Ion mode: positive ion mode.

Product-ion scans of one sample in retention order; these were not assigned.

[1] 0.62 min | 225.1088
225.1112 (100), 218.9698 (11), 209.0711 (11), 208.1196 (7), 208.0943 (7), 208.0574 (7), 207.0283 (7), 206.9783 (8), 206.0889 (10), 199.0622 (8), 199.0320 (7), 195.0319 (12), 191.0350 (7), 181.0512 (7), 179.1406 (7), 179.0914 (7), 169.0629 (9), 167.0681 (22), 165.0890 (10), 165.0628 (10), 164.1077 (7), 161.0867 (7), 154.9362 (10), 147.1194 (11), 122.0997 (8), 119.0673 (7), 114.1038 (13), 105.0455 (7)

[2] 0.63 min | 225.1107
225.1094 (100), 223.0546 (7), 209.0380 (12), 207.0827 (18), 207.0613 (8), 206.0790 (10), 201.0099 (7), 196.1042 (11), 192.0561 (7), 191.0669 (9), 189.0934 (7), 189.0247 (7), 187.0947 (8), 184.0411 (9), 182.1608 (10), 180.0719 (16), 167.0675 (17), 166.0922 (6), 164.0561 (7), 161.1097 (6), 159.1198 (9), 141.0862 (9), 138.0070 (9), 133.0968 (9), 123.0677 (8), 117.0610 (6), 99.0445 (16), 84.0815 (10)

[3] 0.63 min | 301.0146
301.0120 (5), 299.1347 (5), 281.1253 (4), 268.1550 (4), 237.0846 (4), 230.9959 (3), 223.0560 (26), 222.0612 (14), 222.0318 (4), 221.0588 (100), 219.0436 (4), 215.0249 (3), 210.1166 (4), 208.1321 (4), 205.0729 (4), 204.0746 (4), 204.0568 (4), 204.0331 (6), 190.0043 (4), 187.0923 (14), 186.0891 (37), 185.0802 (10), 167.0680 (5), 154.0564 (5), 151.0332 (3), 145.0480 (4), 113.0933 (5), 102.0906 (5)

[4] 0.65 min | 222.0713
222.0679 (35), 199.0652 (13), 199.0278 (12), 195.0298 (11), 186.0919 (93), 185.1026 (18), 185.0806 (19), 177.0190 (19), 176.1072 (41), 172.0336 (19), 171.0496 (23), 170.0859 (11), 170.0691 (11), 167.1070 (13), 167.0700 (12), 163.0997 (11), 159.0848 (14), 158.0749 (20), 157.0872 (11), 156.1103 (16), 156.0463 (18), 145.0588 (21), 134.0208 (13), 131.0011 (13), 122.0471 (21), 114.0563 (11), 111.0434 (100), 99.0401 (12)

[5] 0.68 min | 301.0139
301.0165 (21), 299.1479 (12), 281.0586 (7), 274.1130 (6), 223.0554 (19), 222.0858 (5), 222.0596 (6), 221.0607 (100), 221.0319 (6), 220.1707 (6), 219.0480 (7), 204.0330 (14), 203.0514 (7), 198.0690 (5), 197.1270 (5), 187.0969 (14), 186.0892 (55), 185.0771 (18), 170.0476 (6), 169.0639 (10), 157.0815 (12), 155.0119 (5), 151.0387 (8), 150.0563 (6), 145.0495 (6), 140.0374 (6), 139.0387 (5), 134.0724 (7)

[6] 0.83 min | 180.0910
180.0916 (70), 171.0864 (100), 167.0457 (5), 165.0437 (3), 162.0794 (4), 160.0745 (5), 160.0347 (3), 159.0657 (5), 155.0388 (3), 154.0582 (3), 153.0776 (3), 149.0611 (3), 146.0603 (4), 144.0620 (3), 143.1044 (6), 141.0524 (3), 138.0899 (3), 135.0583 (10), 133.0637 (4), 133.0321 (3), 127.0521 (10), 125.0938 (3), 123.0413 (3), 118.0464 (9), 114.0388 (5), 109.0428 (5), 107.0805 (8), 85.0283 (3)

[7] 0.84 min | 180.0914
180.0911 (100), 173.0515 (5), 171.0850 (99), 167.0646 (6), 162.0839 (10), 162.0127 (3), 144.1109 (5), 144.0640 (11), 143.1119 (12), 141.0213 (4), 139.0372 (3), 130.0270 (4), 129.0218 (4), 128.0485 (4), 127.0509 (7), 125.0910 (8), 119.0901 (6), 118.0467 (4), 115.0377 (3), 106.0658 (5), 81.0330 (4)

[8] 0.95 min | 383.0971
383.0959 (84), 353.0125 (10), 335.1293 (8), 302.1225 (8), 285.1079 (7), 245.0537 (7), 237.0304 (8), 233.0806 (8), 227.1428 (7), 225.1104 (100), 223.0858 (26), 217.0784 (10), 210.0824 (8), 209.0800 (8), 207.1033 (9), 204.1347 (7), 193.0451 (7), 188.0731 (12), 183.1062 (18), 181.0841 (23), 176.0552 (10), 175.1079 (9), 167.1067 (8), 163.0640 (9), 163.0378 (8), 136.9310 (10), 117.0903 (7), 103.0376 (13)

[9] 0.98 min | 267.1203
267.1203 (100), 253.1314 (9), 250.1063 (8), 249.1482 (5), 248.1185 (5), 211.0301 (6), 208.1080 (8), 186.0475 (7), 179.1091 (6), 179.0750 (5), 179.0143 (6), 178.0524 (9), 173.0826 (7), 170.0960 (5), 170.0539 (6), 165.1275 (7), 165.0760 (11), 160.0822 (6), 159.0603 (10), 157.1781 (10), 156.1128 (9), 154.0909 (9), 152.0836 (6), 108.0788 (11), 90.0549 (10)

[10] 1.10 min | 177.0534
177.0536 (12), 170.0983 (10), 167.0361 (5), 165.0567 (10), 163.0063 (5), 159.1033 (21), 159.0775 (9), 154.9351 (7), 154.0565 (10), 151.0478 (10), 142.0944 (7), 141.0920 (100), 137.1007 (6), 131.0691 (9), 118.0479 (6), 109.0704 (8), 105.9590 (8), 99.0447 (8), 97.0669 (11)

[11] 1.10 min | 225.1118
225.1089 (100), 223.1497 (5), 223.1030 (4), 215.0565 (5), 211.0717 (4), 207.1754 (4), 207.1379 (4), 207.1055 (5), 200.0683 (6), 191.1071 (4), 189.1282 (5), 180.0363 (5), 179.0445 (7), 178.0774 (6), 173.0521 (5), 170.9764 (4), 160.1217 (6), 145.0710 (5), 138.0978 (6), 137.0862 (7), 126.0444 (6), 95.0991 (5)

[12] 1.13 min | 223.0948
223.0954 (100), 213.1018 (9), 208.9708 (5), 200.0392 (8), 193.0602 (8), 187.1853 (4), 187.1056 (5), 183.0654 (6), 168.1069 (6), 163.1089 (5), 149.0870 (5), 145.0655 (4), 125.0951 (4), 123.0787 (9), 119.0881 (7)

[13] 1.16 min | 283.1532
283.1531 (100), 281.1205 (6), 272.1039 (6), 268.0271 (13), 266.1585 (10), 266.0805 (16), 265.1447 (7), 263.0200 (6), 262.0647 (13), 261.0650 (10), 256.9834 (9), 236.1309 (9), 223.0610 (14), 209.0473 (13), 202.0363 (7), 202.0096 (7), 197.1185 (7), 194.0911 (11), 193.0456 (8), 187.0754 (6), 157.0188 (6), 136.9394 (15), 122.1004 (6), 116.0637 (7), 109.0651 (7), 99.0421 (8), 93.0698 (7), 87.0610 (6)

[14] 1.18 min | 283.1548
283.1509 (100), 265.1342 (7), 257.0601 (7), 246.0325 (7), 245.0400 (6), 225.9852 (11), 225.1036 (5), 222.1632 (9), 221.2004 (8), 215.0529 (9), 181.0966 (7), 174.0502 (5), 167.0594 (10), 166.0576 (7), 149.1306 (8), 123.0810 (7), 112.9912 (8), 103.0364 (10)

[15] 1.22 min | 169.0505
169.0493 (100), 159.0668 (6), 152.0703 (6), 151.1113 (7), 150.0673 (6), 145.0267 (9), 142.9869 (11), 141.0569 (14), 137.0338 (12), 131.0297 (6), 127.1074 (12), 125.1005 (6), 124.0498 (8), 123.0765 (19), 117.0406 (10), 109.0256 (12), 107.0832 (7), 102.9701 (7), 97.0623 (5), 91.0497 (12), 89.0627 (12), 83.0872 (8)

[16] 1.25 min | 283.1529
283.1505 (100), 281.1119 (8), 278.0577 (5), 265.2174 (6), 265.1701 (6), 265.1461 (6), 257.0749 (7), 253.0831 (7), 236.1291 (8), 224.0962 (5), 208.0885 (9), 196.1049 (6), 193.9952 (8), 180.1246 (10), 177.0561 (7), 165.0912 (7), 159.0098 (8), 153.1249 (6), 152.0278 (8), 151.0380 (12), 121.0814 (8), 120.0809 (7), 112.9912 (9), 85.0273 (6)

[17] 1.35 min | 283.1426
281.1537 (58), 281.0320 (53), 266.1368 (73), 265.1444 (100), 259.0550 (47), 252.1649 (47), 247.1323 (64), 243.0490 (58), 241.0203 (60), 239.1580 (49), 237.1057 (40), 237.0230 (40), 233.0684 (51), 232.1567 (80), 223.0955 (96), 221.0984 (47), 221.0548 (60), 209.0785 (80), 204.9844 (47), 199.0686 (87), 195.0852 (58), 193.0794 (51), 192.0399 (76), 180.0655 (44), 173.0819 (51), 123.0441 (47), 102.9653 (51), 99.0437 (89)

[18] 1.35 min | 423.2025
358.6663 (2), 342.1073 (2), 331.0803 (2), 292.0867 (5), 291.0882 (12), 273.0730 (2), 263.1617 (2), 238.1101 (3), 229.0856 (3), 226.1137 (2), 225.1082 (39), 224.0979 (18), 223.0935 (100), 218.9531 (3), 204.0607 (2), 165.0545 (3), 153.0563 (3), 147.0716 (2), 139.0381 (6), 110.0729 (2)

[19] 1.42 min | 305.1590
305.1562 (100), 303.0847 (11), 302.0260 (5), 289.0673 (6), 285.1354 (5), 277.0248 (6), 263.0448 (5), 253.1474 (4), 249.0706 (5), 241.0661 (5), 241.0278 (4), 239.0596 (5), 235.0488 (5), 228.1248 (6), 219.0586 (5), 217.0710 (6), 203.1059 (7), 201.1266 (4), 194.0209 (5), 167.0981 (5), 165.0555 (4), 151.0736 (4), 151.0379 (10), 139.0720 (5), 137.0630 (9), 137.0410 (5), 123.0445 (6), 107.0727 (4)

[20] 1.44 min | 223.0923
223.0952 (100), 213.9741 (1), 207.0694 (1), 205.1440 (1), 205.0861 (1), 200.8282 (1), 196.0828 (1), 189.1301 (1), 187.1010 (1), 183.1042 (1), 178.0993 (1), 177.1320 (1), 177.1029 (1), 166.9884 (1), 162.0697 (1), 159.9628 (1), 150.0019 (1), 147.0773 (1), 147.0413 (1), 139.0810 (1), 135.0802 (1), 116.0616 (1), 102.9703 (1)

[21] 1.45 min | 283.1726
281.1445 (55), 279.0147 (50), 277.0622 (65), 259.8902 (45), 249.1157 (42), 249.0861 (65), 248.1295 (50), 233.0022 (42), 231.1396 (90), 222.0772 (53), 215.0549 (42), 204.0642 (55), 177.1106 (100), 173.0088 (53), 170.0539 (75), 167.0666 (90), 165.0473 (60), 161.0970 (75), 153.0531 (58), 136.0163 (50), 133.0816 (60), 125.0950 (77), 124.0362 (65), 123.0788 (55), 89.0619 (65)

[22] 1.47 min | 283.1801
281.1358 (41), 277.0587 (30), 267.1619 (41), 265.1441 (100), 265.0931 (36), 255.0656 (32), 247.1217 (46), 235.0829 (29), 225.0914 (32), 224.0951 (32), 220.0664 (44), 216.0640 (60), 213.0441 (40), 210.0079 (32), 195.0079 (35), 180.9979 (41), 164.1064 (51), 163.1147 (32), 159.0808 (44), 149.0618 (54), 141.0517 (27), 137.0571 (48), 136.0289 (46), 133.0834 (56), 109.0683 (32), 104.1081 (48), 89.0611 (35), 84.0435 (48)

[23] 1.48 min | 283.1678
281.1400 (18), 275.0802 (16), 265.1470 (19), 257.0729 (42), 249.1284 (16), 240.1940 (20), 240.1581 (17), 238.1619 (17), 231.1134 (19), 228.9430 (18), 223.0992 (26), 212.1314 (19), 198.0637 (16), 196.0623 (22), 195.0309 (24), 179.1005 (16), 177.1065 (17), 170.9109 (17), 159.1172 (24), 153.0679 (20), 151.0789 (16), 149.0584 (16), 133.0869 (100), 125.0949 (32), 113.0213 (20), 107.0209 (17), 101.0629 (22), 89.0605 (41)

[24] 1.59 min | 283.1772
281.1886 (12), 265.0818 (13), 243.1164 (11), 240.1232 (15), 231.0157 (11), 226.1058 (14), 223.0835 (13), 223.0331 (13), 215.0921 (12), 211.1099 (13), 205.1030 (22), 191.1097 (12), 189.0903 (13), 185.1019 (18), 181.0570 (18), 178.1229 (13), 178.0976 (12), 173.9534 (12), 171.0465 (12), 169.0525 (13), 167.0727 (12), 152.1155 (10), 137.0539 (11), 134.0951 (10), 133.0854 (100), 120.0893 (13), 99.0947 (16), 89.0610 (50)

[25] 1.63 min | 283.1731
283.1755 (91), 281.1317 (30), 280.0021 (21), 279.0429 (19), 267.1590 (18), 265.1541 (18), 259.0656 (21), 257.0185 (18), 253.0822 (26), 249.1283 (19), 234.0846 (19), 229.0276 (27), 225.0596 (21), 220.0617 (31), 196.1094 (23), 186.0545 (23), 183.1005 (21), 178.1155 (19), 177.1146 (15), 175.0269 (31), 148.0889 (24), 133.0882 (82), 125.0592 (20), 90.0642 (28), 89.0575 (100), 82.9587 (24)

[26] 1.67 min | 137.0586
137.0601 (100), 122.0369 (15), 109.0666 (5), 95.0459 (4)

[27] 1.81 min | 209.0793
209.0800 (100), 192.1021 (3), 191.0338 (6), 188.0919 (5), 177.0500 (4), 176.0961 (4), 169.1332 (5), 163.1530 (4), 163.1119 (9), 162.0698 (3), 155.1082 (3), 153.0914 (5), 147.0656 (5), 138.0926 (4), 131.0821 (3), 99.0479 (4), 95.0850 (4)

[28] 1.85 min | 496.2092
494.2256 (13), 494.1905 (9), 405.1496 (10), 349.0641 (11), 318.1334 (11), 317.0842 (9), 303.1204 (8), 303.0905 (9), 299.1116 (13), 297.1582 (12), 293.0945 (8), 283.1499 (15), 282.0891 (8), 281.1189 (10), 275.0840 (10), 252.1339 (11), 232.0590 (10), 227.1079 (13), 221.0812 (10), 209.0808 (11), 197.0826 (14), 185.0812 (100), 182.0500 (11), 170.0587 (15), 164.0656 (9), 163.0603 (9), 153.0568 (21), 137.0613 (18)

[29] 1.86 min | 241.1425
241.1406 (100), 239.1484 (8), 239.1184 (5), 223.1540 (12), 215.0588 (8), 211.9439 (8), 211.0611 (14), 207.1215 (6), 198.0367 (12), 194.0837 (7), 189.0921 (10), 173.0097 (6), 169.0505 (15), 166.0900 (7), 165.0692 (6), 143.0860 (7), 139.0768 (7), 137.0639 (8), 131.0936 (10), 125.0928 (6), 99.0410 (8), 95.0519 (7), 85.0999 (7)

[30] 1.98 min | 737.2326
547.6104 (4), 535.1239 (5), 518.1130 (4), 517.1250 (10), 504.1540 (4), 500.1471 (4), 499.6540 (6), 499.1494 (17), 498.6533 (43), 498.1500 (100), 456.1416 (4), 453.1302 (11), 406.1070 (6), 403.0989 (4), 397.1646 (4), 367.2124 (4), 351.1059 (9), 345.1053 (4), 315.0939 (5), 265.0641 (4), 260.1487 (6), 259.0719 (7), 225.1484 (5), 202.0858 (5), 201.0061 (4), 186.0822 (5), 185.1052 (5), 185.0802 (19)

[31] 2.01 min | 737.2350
728.5333 (2), 535.1396 (3), 519.1125 (2), 517.1218 (11), 502.1569 (3), 501.1667 (4), 501.1334 (4), 499.6560 (3), 499.1475 (32), 498.6512 (77), 498.2205 (3), 498.1505 (100), 491.5120 (2), 453.1319 (3), 403.0777 (3), 385.0894 (2), 351.0655 (4), 295.0470 (4), 283.0399 (2), 281.1025 (3), 277.0589 (2), 268.0744 (4), 259.0660 (5), 227.0965 (4), 219.0184 (3), 209.0813 (3), 185.0823 (30), 153.0555 (7)

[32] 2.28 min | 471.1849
471.1807 (100), 469.1768 (6), 459.7704 (5), 455.1458 (5), 435.7709 (5), 427.2530 (5), 404.7061 (6), 397.0585 (7), 338.0836 (6), 294.1024 (5), 283.1546 (7), 269.1113 (6), 267.1278 (5), 243.0866 (13), 235.0954 (12), 234.0860 (6), 215.1431 (10), 209.0800 (6), 191.0636 (7), 184.0526 (6), 181.0608 (5), 179.0748 (7), 174.1217 (6), 172.0726 (5), 167.0327 (6), 151.0744 (6), 126.0597 (5), 116.0737 (5)

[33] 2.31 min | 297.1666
297.1674 (100), 295.1998 (6), 295.1458 (12), 295.1026 (7), 286.1307 (8), 281.1665 (6), 280.1591 (6), 276.0653 (7), 261.1259 (13), 260.0907 (10), 254.1321 (6), 249.0647 (6), 224.0836 (6), 212.0700 (7), 209.1080 (6), 201.1045 (6), 195.0974 (7), 193.0841 (6), 167.1437 (10), 167.0733 (7), 158.0899 (7), 147.0769 (7), 146.0336 (6), 139.0466 (8), 131.0727 (6), 121.0651 (6), 120.0451 (6), 99.0430 (15)

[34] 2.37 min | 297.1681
297.1677 (100), 295.2011 (5), 295.1536 (22), 281.1375 (6), 279.1113 (4), 277.1761 (4), 263.0847 (6), 211.0506 (4), 203.0720 (9), 201.0966 (4), 191.1047 (14), 183.0948 (7), 179.0853 (5), 178.1345 (5), 173.0619 (4), 172.0396 (4), 167.1115 (4), 166.0874 (4), 152.0877 (4), 149.0568 (6), 147.1284 (5), 147.0809 (4), 133.0967 (4), 133.0510 (5), 123.0428 (4), 119.0833 (4), 112.0927 (5), 108.0373 (5)

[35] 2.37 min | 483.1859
483.1857 (100), 481.2358 (6), 455.1307 (4), 436.1814 (4), 373.0512 (4), 352.1581 (4), 351.1374 (4), 335.0991 (4), 315.1370 (4), 307.7392 (3), 297.1664 (7), 285.1066 (4), 283.1490 (5), 271.0952 (3), 267.1560 (6), 244.0973 (3), 239.1227 (5), 225.1086 (9), 223.1057 (3), 207.1370 (3), 196.0779 (3), 195.0829 (5), 182.9967 (3), 181.0502 (6), 172.9898 (4), 153.1293 (5), 137.0595 (15), 94.0384 (5)

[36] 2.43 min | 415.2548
415.2559 (100), 413.2213 (6), 395.2113 (5), 371.2298 (11), 351.1029 (5), 283.1719 (8), 265.1692 (6), 257.0934 (5), 251.0715 (5), 249.0614 (8), 247.1023 (5), 247.0520 (7), 245.1359 (5), 239.1283 (9), 227.0936 (9), 225.1094 (9), 221.1360 (13), 220.1030 (5), 216.1227 (10), 209.1165 (7), 202.1149 (19), 184.0679 (7), 178.0648 (5), 177.1136 (37), 133.0847 (70), 132.0596 (5), 111.0791 (9), 89.0603 (77)

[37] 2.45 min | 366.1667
366.1641 (6), 364.2059 (4), 347.1893 (2), 342.1362 (2), 334.1269 (2), 307.8088 (3), 250.1629 (3), 235.1265 (16), 234.1241 (100), 234.0539 (2), 232.1056 (3), 221.1204 (4), 211.0611 (3), 194.1115 (2), 189.0916 (3), 181.0728 (3), 165.0553 (3), 164.0567 (2), 162.0221 (2), 153.0872 (2), 152.9827 (2), 150.0706 (3), 149.0605 (5), 138.0924 (2), 124.0719 (2), 104.1047 (2), 102.0491 (2), 99.0455 (5)

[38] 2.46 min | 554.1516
554.1539 (48), 422.1146 (24), 323.1396 (7), 313.1642 (8), 311.1980 (7), 311.1452 (16), 310.1697 (8), 309.1684 (17), 309.1318 (39), 308.1139 (9), 307.1201 (13), 298.0782 (6), 287.0183 (12), 285.0234 (18), 269.1761 (6), 269.0890 (8), 268.1634 (11), 268.0826 (23), 267.1569 (100), 265.1441 (6), 255.1202 (6), 251.1249 (11), 250.0746 (6), 219.1006 (10), 180.1396 (6), 156.0101 (10), 137.0598 (11), 124.0386 (11)

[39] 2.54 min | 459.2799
459.2837 (82), 457.2702 (14), 457.2034 (10), 456.2304 (12), 426.2356 (8), 424.0928 (9), 407.9305 (9), 348.1423 (9), 327.2003 (8), 309.1961 (9), 302.1242 (8), 292.1006 (8), 266.0538 (10), 265.1689 (10), 235.0972 (9), 221.1423 (11), 219.0994 (8), 217.1424 (8), 217.1087 (7), 185.0795 (8), 177.1135 (79), 177.0564 (8), 175.0951 (12), 153.0921 (11), 134.0887 (11), 133.0862 (100), 89.0609 (78), 87.0410 (11)

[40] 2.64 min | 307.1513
307.1549 (100), 305.1371 (6), 305.1026 (5), 289.1450 (12), 252.1697 (6), 251.2013 (7), 249.1113 (8), 247.0715 (5), 235.1701 (5), 232.1038 (6), 227.1943 (5), 208.0976 (5), 207.1300 (5), 207.1004 (6), 205.1205 (8), 196.0714 (7), 194.0553 (6), 185.0941 (7), 185.0305 (6), 182.0794 (5), 167.0700 (5), 159.1250 (5), 152.0544 (8), 144.1408 (6), 143.1062 (5), 133.1011 (5), 103.0267 (6), 83.0513 (6)

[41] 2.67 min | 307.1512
307.1543 (100), 305.1844 (7), 305.1536 (13), 290.1669 (6), 289.1431 (12), 274.0964 (5), 255.0533 (5), 249.1119 (9), 245.1158 (5), 239.0679 (4), 237.0277 (4), 231.0675 (6), 225.1507 (4), 221.1265 (4), 217.1256 (5), 202.1053 (4), 194.1259 (4), 190.0906 (7), 189.1241 (8), 163.0757 (5), 155.1090 (6), 137.0949 (5), 129.0559 (4), 127.0694 (6), 123.0434 (6), 105.0694 (5), 103.0408 (5), 87.0418 (4)

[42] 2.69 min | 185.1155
185.1150 (100), 179.0182 (8), 174.0522 (12), 170.0450 (11), 165.0637 (9), 161.9652 (5), 158.9966 (8), 157.0181 (5), 153.0157 (7), 150.9962 (12), 149.0964 (5), 141.0874 (11), 141.0553 (7), 140.1161 (13), 126.0434 (11), 125.1037 (10), 125.0752 (8), 97.0911 (9), 84.9579 (5)

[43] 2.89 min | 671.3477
671.3441 (100), 668.3890 (4), 614.3444 (6), 613.3375 (14), 451.2785 (3), 429.2126 (3), 403.1525 (4), 394.2073 (3), 393.1908 (3), 369.2307 (3), 363.1758 (3), 361.1562 (4), 355.1639 (3), 351.1182 (4), 341.1918 (3), 337.0903 (3), 336.1267 (3), 323.1179 (3), 309.1604 (3), 309.1017 (3), 307.1555 (5), 285.1851 (4), 283.1479 (4), 281.1773 (3), 239.0685 (4), 238.0366 (3), 211.0749 (4), 181.0477 (7)

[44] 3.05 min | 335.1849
333.1639 (100), 333.1331 (33), 295.0809 (28), 293.2214 (35), 291.0690 (31), 274.0417 (27), 263.0157 (28), 258.7653 (46), 257.0409 (27), 251.1280 (28), 211.0244 (29), 201.0948 (32), 192.1274 (54), 191.0832 (38), 189.1299 (41), 187.1546 (28), 187.0735 (28), 181.0679 (34), 179.0754 (67), 176.1091 (35), 169.1162 (31), 159.1212 (38), 158.0616 (34), 157.0638 (35), 145.0938 (39), 137.0595 (42), 131.0867 (30), 123.0829 (30)

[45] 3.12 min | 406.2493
406.2506 (31), 404.2172 (11), 404.1462 (7), 389.1981 (9), 347.1089 (6), 274.0767 (6), 243.1539 (8), 221.1398 (32), 217.0887 (6), 203.0699 (12), 199.1246 (26), 177.1137 (78), 168.1064 (9), 167.0702 (11), 155.1002 (18), 146.0926 (34), 142.0914 (8), 137.0581 (7), 134.0930 (7), 133.0853 (94), 131.0695 (7), 124.0812 (29), 111.0719 (7), 107.0836 (7), 107.0683 (7), 102.0678 (32), 89.0601 (100), 80.0535 (15)

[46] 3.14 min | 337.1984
337.1983 (100), 335.1772 (5), 319.1562 (2), 301.1839 (2), 301.1576 (2), 295.0905 (2), 293.1653 (2), 267.0888 (7), 265.0551 (2), 258.0865 (3), 254.0603 (2), 225.0607 (2), 219.0922 (3), 210.0825 (3), 193.1289 (2), 193.0400 (2), 189.0910 (3), 187.1129 (2), 178.1003 (4), 173.1039 (2), 151.0915 (2), 150.0565 (3), 147.0864 (4), 132.0847 (2), 131.0854 (2), 121.0580 (2), 99.0446 (5), 95.0498 (3)

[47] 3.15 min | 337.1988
337.1997 (100), 335.1810 (17), 335.1457 (3), 319.1898 (3), 311.1406 (5), 311.0648 (2), 303.0854 (3), 291.1537 (3), 279.1230 (2), 267.0848 (11), 262.1577 (2), 258.3037 (2), 249.1407 (3), 222.0940 (2), 219.0615 (2), 217.0184 (2), 203.1342 (2), 198.0652 (2), 167.0617 (2), 155.0504 (3), 141.0721 (3), 139.0733 (2), 133.0701 (5), 125.0637 (4), 124.0785 (2), 122.1059 (3), 109.0695 (2), 98.9788 (3)

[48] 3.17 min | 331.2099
331.2086 (100), 329.1907 (10), 314.1585 (1), 313.1966 (1), 304.2207 (2), 297.2035 (3), 260.1807 (1), 257.1037 (2), 226.0669 (1), 200.0840 (1), 199.0829 (2), 195.1384 (1), 193.1215 (2), 184.0998 (2), 173.0946 (1), 171.1177 (1), 169.8115 (1), 162.0880 (1), 155.1078 (2), 143.0925 (1), 139.0855 (1), 125.0633 (2), 123.0781 (2), 123.0482 (1), 104.0688 (1), 101.0549 (1), 99.0842 (1), 95.0485 (2)

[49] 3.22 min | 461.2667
461.2715 (12), 459.2035 (17), 393.1752 (9), 265.1697 (14), 254.1436 (11), 232.1297 (27), 221.1380 (19), 210.1205 (13), 199.0983 (10), 195.1309 (15), 191.1070 (12), 188.0992 (26), 179.1105 (15), 178.1166 (9), 177.1105 (12), 166.0904 (62), 164.1165 (11), 155.1095 (10), 155.0893 (9), 144.1666 (10), 144.0752 (26), 144.0467 (9), 134.0898 (12), 133.0872 (41), 133.0615 (11), 119.0865 (14), 111.0609 (9), 89.0599 (100)

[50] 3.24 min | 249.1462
249.1479 (100), 231.1384 (4), 228.1012 (5), 215.1039 (3), 207.0977 (4), 206.1036 (6), 205.0755 (5), 203.1414 (3), 203.0585 (4), 191.1868 (4), 189.0513 (4), 187.0152 (6), 185.0870 (9), 176.1156 (6), 175.0686 (4), 170.9926 (3), 166.0917 (5), 163.1075 (6), 157.0770 (6), 151.1140 (8), 148.1211 (4), 123.1185 (5), 123.0364 (6), 119.0859 (4), 99.0488 (5), 97.1043 (5), 87.0079 (5), 83.0474 (7)

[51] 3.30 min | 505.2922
503.2277 (9), 494.8050 (9), 391.6910 (9), 304.1527 (8), 283.1425 (13), 281.1629 (13), 280.1526 (45), 265.1615 (15), 262.1365 (17), 243.1451 (11), 232.1288 (30), 221.1408 (28), 219.1111 (8), 217.0995 (10), 210.1111 (14), 199.1266 (26), 188.1060 (25), 186.1222 (11), 181.0447 (15), 177.1130 (39), 166.0908 (34), 151.0362 (9), 144.0767 (17), 133.0868 (64), 131.0681 (15), 124.0833 (16), 89.0597 (100), 87.0458 (10)
